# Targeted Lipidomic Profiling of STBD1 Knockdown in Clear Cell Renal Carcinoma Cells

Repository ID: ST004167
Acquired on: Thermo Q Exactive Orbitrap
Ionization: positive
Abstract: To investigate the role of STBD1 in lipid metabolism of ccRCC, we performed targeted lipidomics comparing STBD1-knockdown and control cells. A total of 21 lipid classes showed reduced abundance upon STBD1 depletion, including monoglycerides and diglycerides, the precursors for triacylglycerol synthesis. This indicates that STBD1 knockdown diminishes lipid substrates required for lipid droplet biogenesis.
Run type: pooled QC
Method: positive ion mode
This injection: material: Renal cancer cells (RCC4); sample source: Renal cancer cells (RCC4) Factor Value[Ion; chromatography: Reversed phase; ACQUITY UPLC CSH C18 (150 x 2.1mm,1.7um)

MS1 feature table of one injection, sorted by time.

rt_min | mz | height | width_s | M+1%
10.21 | 811.6701 | 5.6e4 | 11 | -
10.21 | 774.0555 | 4.9e4 | 8 | -
10.21 | 721.5089 | 4.3e4 | 12 | -
10.21 | 761.5519 | 4.3e4 | 11 | -
10.23 | 800.5599 | 5.4e5 | 9 | -
10.23 | 822.5412 | 1.7e5 | 9 | -
10.23 | 784.6221 | 1.4e5 | 20 | 55
10.23 | 1265.8463 | 1.2e5 | 8 | -
10.23 | 1288.8324 | 6.9e4 | 6 | -
10.23 | 1466.1851 | 5.8e4 | 9 | 94
10.23 | 890.5256 | 4.0e4 | 9 | -
10.26 | 836.5755 | 4.8e5 | 9 | 54
10.26 | 804.5918 | 3.8e5 | 8 | 52
10.26 | 1072.3080 | 3.0e5 | 6 | 92
10.26 | 746.6766 | 2.6e5 | 11 | 49
10.26 | 746.5364 | 2.1e5 | 12 | 52
10.26 | 1154.7546 | 1.9e5 | 15 | 67
10.26 | 684.5551 | 1.3e5 | 8 | -
10.26 | 1492.2032 | 1.2e5 | 9 | 62
10.26 | 1514.1872 | 1.2e5 | 8 | 80
10.26 | 689.5104 | 1.1e5 | 6 | -
10.26 | 904.5613 | 9.4e4 | 9 | -
10.26 | 1569.1375 | 5.5e4 | 12 | -
10.26 | 725.5565 | 5.0e4 | 6 | -
10.26 | 638.5588 | 4.9e4 | 8 | -
10.26 | 851.5562 | 4.8e4 | 12 | -
10.28 | 676.5280 | 6.5e5 | 8 | 37
10.28 | 784.5592 | 5.0e5 | 12 | 49
10.28 | 826.5440 | 1.5e5 | 8 | 39
10.28 | 1132.7726 | 1.3e5 | 6 | 83
10.28 | 769.0909 | 8.7e4 | 11 | -
10.28 | 862.5916 | 8.3e4 | 11 | -
10.28 | 853.5646 | 7.0e4 | 11 | -
10.28 | 1141.8905 | 6.5e4 | 6 | -
10.28 | 830.5581 | 5.7e4 | 9 | -
10.28 | 584.4732 | 5.0e4 | 21 | -
10.28 | 228.1048 | 3.7e4 | 6 | -
10.31 | 818.5994 | 8.2e5 | 26 | 54
10.31 | 792.5519 | 3.7e5 | 8 | 38
10.31 | 623.5231 | 1.2e5 | 6 | -
10.31 | 629.5503 | 1.1e5 | 6 | -
10.31 | 814.5324 | 9.8e4 | 6 | -
10.31 | 406.3977 | 5.3e4 | 6 | -
10.31 | 1539.1532 | 4.7e4 | 9 | -
10.31 | 283.1902 | 4.6e4 | 20 | -
10.31 | 1519.2218 | 4.2e4 | 6 | -
10.34 | 814.4953 | 1.2e5 | 14 | -
10.34 | 489.9446 | 6.5e4 | 9 | -
10.34 | 408.3682 | 4.5e4 | 12 | -
10.36 | 826.6316 | 5.2e5 | 14 | 50
10.36 | 561.5243 | 4.3e5 | 8 | 45
10.36 | 746.5099 | 3.9e5 | 14 | 48
10.36 | 480.3086 | 3.7e5 | 9 | -
10.36 | 1404.0818 | 2.5e5 | 6 | 102
10.36 | 754.5355 | 2.3e5 | 9 | 39
10.36 | 803.6644 | 2.0e5 | 8 | 71
10.36 | 364.2607 | 1.6e5 | 8 | -
10.36 | 1448.1406 | 1.5e5 | 6 | 106
10.36 | 591.5350 | 1.4e5 | 8 | -
10.36 | 888.6422 | 1.3e5 | 16 | 84
10.36 | 1470.1238 | 1.2e5 | 6 | 112
10.36 | 556.4423 | 6.8e4 | 12 | -
10.36 | 849.6184 | 6.7e4 | 8 | -
10.36 | 600.4688 | 5.5e4 | 18 | -
10.36 | 483.4087 | 5.2e4 | 15 | -
10.39 | 1454.0947 | 3.2e5 | 6 | 98
10.39 | 732.5890 | 3.2e5 | 23 | 61
10.39 | 462.2979 | 2.7e5 | 9 | 30
10.39 | 862.6320 | 2.5e5 | 9 | 48
10.39 | 339.2892 | 2.2e5 | 9 | 30
10.39 | 611.5400 | 2.0e5 | 8 | -
10.39 | 1505.1133 | 2.0e5 | 6 | 51
10.39 | 502.2927 | 1.6e5 | 8 | -
10.39 | 1504.1054 | 1.3e5 | 6 | -
10.39 | 484.2823 | 1.2e5 | 8 | -
10.39 | 1426.0603 | 1.1e5 | 6 | -
10.41 | 796.5245 | 2.9e5 | 12 | 55
10.41 | 1480.1089 | 2.3e5 | 8 | 59
10.41 | 966.6866 | 2.3e5 | 9 | -
10.41 | 859.8447 | 1.5e5 | 6 | -
10.41 | 1520.1271 | 1.1e5 | 17 | 92
10.41 | 1502.0901 | 1.0e5 | 11 | -
10.41 | 311.2212 | 8.6e4 | 12 | -
10.41 | 512.4162 | 8.3e4 | 71 | -
10.41 | 496.4212 | 7.2e4 | 37 | -
10.41 | 299.2580 | 5.9e4 | 40 | -
10.44 | 890.6637 | 8.8e5 | 14 | 53
10.44 | 686.1402 | 6.5e5 | 6 | -
10.44 | 750.5363 | 5.1e5 | 9 | 52
10.44 | 429.0889 | 4.7e5 | 6 | -
10.44 | 712.2372 | 4.5e5 | 6 | 71
10.44 | 940.6704 | 4.4e5 | 6 | 79
10.44 | 711.2142 | 4.1e5 | 6 | -
10.44 | 669.1782 | 4.1e5 | 6 | -
10.44 | 670.1802 | 3.7e5 | 6 | -
10.44 | 698.2175 | 3.5e5 | 6 | -
10.44 | 678.5432 | 3.2e5 | 9 | 34
10.44 | 355.0698 | 3.0e5 | 6 | -
10.44 | 683.2034 | 2.8e5 | 6 | -
10.44 | 671.1753 | 2.8e5 | 6 | -
10.44 | 221.0847 | 2.0e5 | 6 | -
10.44 | 918.6882 | 1.7e5 | 6 | -
10.44 | 659.5973 | 1.7e5 | 9 | 41
10.44 | 651.1453 | 1.6e5 | 6 | -
10.44 | 864.5106 | 1.4e5 | 11 | -
10.44 | 806.6043 | 1.3e5 | 9 | -
10.44 | 430.4262 | 1.2e5 | 11 | -
10.44 | 823.5432 | 1.2e5 | 9 | -
10.44 | 228.1957 | 9.8e4 | 12 | -
10.44 | 235.2053 | 9.0e4 | 19 | -
10.44 | 587.5408 | 7.6e4 | 11 | -
10.44 | 384.3346 | 5.2e4 | 23 | -
10.46 | 772.5249 | 2.4e5 | 9 | 42
10.46 | 726.2493 | 1.3e5 | 6 | -
10.46 | 384.3470 | 1.1e5 | 127 | -
10.46 | 671.5661 | 7.2e4 | 12 | -
10.49 | 807.6357 | 2.1e5 | 19 | -
10.49 | 912.6456 | 2.0e5 | 14 | 72
10.52 | 886.6301 | 5.5e5 | 9 | 54
10.52 | 406.3290 | 1.6e5 | 11 | -
10.52 | 639.4966 | 9.0e4 | 6 | -
10.52 | 241.1795 | 7.1e4 | 8 | -
10.54 | 759.6379 | 6.2e5 | 11 | 48
10.54 | 589.4805 | 5.2e5 | 8 | 35
10.54 | 726.5395 | 4.9e5 | 14 | 49
10.54 | 852.5690 | 4.8e5 | 6 | 44
10.54 | 992.7008 | 3.3e5 | 6 | 58
10.54 | 781.6226 | 2.9e5 | 11 | -
10.54 | 636.6764 | 2.2e5 | 11 | 46
10.54 | 563.5397 | 1.8e5 | 9 | 46
10.54 | 748.5218 | 1.6e5 | 6 | 46
10.54 | 842.5440 | 1.6e5 | 6 | -
10.54 | 840.5747 | 1.2e5 | 17 | -
10.54 | 675.5165 | 7.0e4 | 9 | -
10.54 | 355.2839 | 6.7e4 | 11 | -
10.57 | 844.6138 | 3.9e5 | 29 | 55
10.57 | 798.0914 | 2.2e5 | 8 | 91
10.57 | 665.5099 | 2.0e5 | 6 | -
10.57 | 970.7207 | 1.9e5 | 8 | -
10.57 | 665.5346 | 1.6e5 | 16 | -
10.57 | 670.5621 | 1.2e5 | 17 | -
10.57 | 569.9651 | 6.7e4 | 9 | -
10.57 | 223.1690 | 6.5e4 | 43 | -
10.60 | 730.5735 | 8.8e5 | 11 | 44
10.60 | 776.5556 | 4.7e5 | 8 | -
10.60 | 802.5709 | 2.4e5 | 8 | -
10.60 | 660.5561 | 1.6e5 | 9 | -
10.60 | 1536.1303 | 1.0e5 | 8 | 83
10.60 | 1586.1435 | 8.5e4 | 8 | -
10.60 | 489.9448 | 8.4e4 | 8 | -
10.60 | 852.6492 | 5.8e4 | 16 | -
10.60 | 681.4842 | 5.2e4 | 6 | -
10.60 | 250.9876 | 5.1e4 | 9 | -
10.62 | 1550.2115 | 3.6e5 | 9 | 81
10.62 | 1572.1929 | 2.4e5 | 9 | 93
10.62 | 524.5404 | 2.3e5 | 6 | -
10.62 | 1542.1793 | 1.9e5 | 8 | 68
10.62 | 1191.8974 | 1.6e5 | 9 | 95
10.62 | 1516.1675 | 1.5e5 | 12 | 94
10.62 | 1566.1739 | 1.2e5 | 6 | -
10.62 | 1535.2178 | 1.1e5 | 8 | -
10.62 | 846.6706 | 1.0e5 | 25 | -
10.62 | 1493.1713 | 1.0e5 | 6 | -
10.62 | 871.5587 | 9.1e4 | 14 | -
10.62 | 1540.1592 | 9.0e4 | 11 | -
10.62 | 1556.1979 | 8.0e4 | 14 | -
10.62 | 790.0929 | 7.4e4 | 11 | -
10.62 | 1183.3975 | 6.8e4 | 14 | -
10.65 | 796.5842 | 6.6e5 | 9 | 58
10.65 | 758.6059 | 5.0e5 | 25 | 40
10.65 | 1602.2433 | 4.6e5 | 8 | 116
10.65 | 1568.1957 | 1.5e5 | 4 | -
10.65 | 916.6777 | 1.2e5 | 16 | 78
10.65 | 1667.1999 | 9.6e4 | 11 | -
10.65 | 413.7854 | 9.5e4 | 11 | -
10.65 | 1590.1798 | 9.1e4 | 9 | -
10.65 | 766.6126 | 8.5e4 | 16 | -
10.65 | 1562.1439 | 8.0e4 | 11 | 141
10.65 | 832.6566 | 7.5e4 | 12 | -
10.65 | 569.4628 | 7.1e4 | 35 | -
10.65 | 269.2471 | 5.5e4 | 36 | -
10.65 | 255.2314 | 4.5e4 | 20 | -
10.67 | 811.0999 | 8.0e5 | 12 | 22
10.67 | 833.6508 | 5.1e5 | 12 | 45
10.67 | 788.6773 | 5.1e5 | 12 | -
10.67 | 1204.4040 | 4.8e5 | 9 | 180
10.67 | 1624.2263 | 3.3e5 | 9 | 156
10.67 | 788.5190 | 3.0e5 | 9 | -
10.67 | 1217.4137 | 2.8e5 | 9 | 122
10.67 | 788.7143 | 2.8e5 | 11 | -
10.67 | 848.6144 | 1.6e5 | 9 | 72
10.67 | 1238.8983 | 1.6e5 | 8 | 93
10.67 | 872.5686 | 1.3e5 | 14 | 60
10.67 | 614.4833 | 9.3e4 | 16 | -
10.67 | 841.5786 | 8.6e4 | 19 | -
10.67 | 837.6568 | 7.8e4 | 8 | -
10.67 | 836.6492 | 7.2e4 | 28 | -
10.70 | 785.6539 | 6.3e5 | 9 | 48
10.70 | 824.1095 | 3.0e5 | 11 | 93
10.70 | 1336.2228 | 2.6e5 | 5 | 76
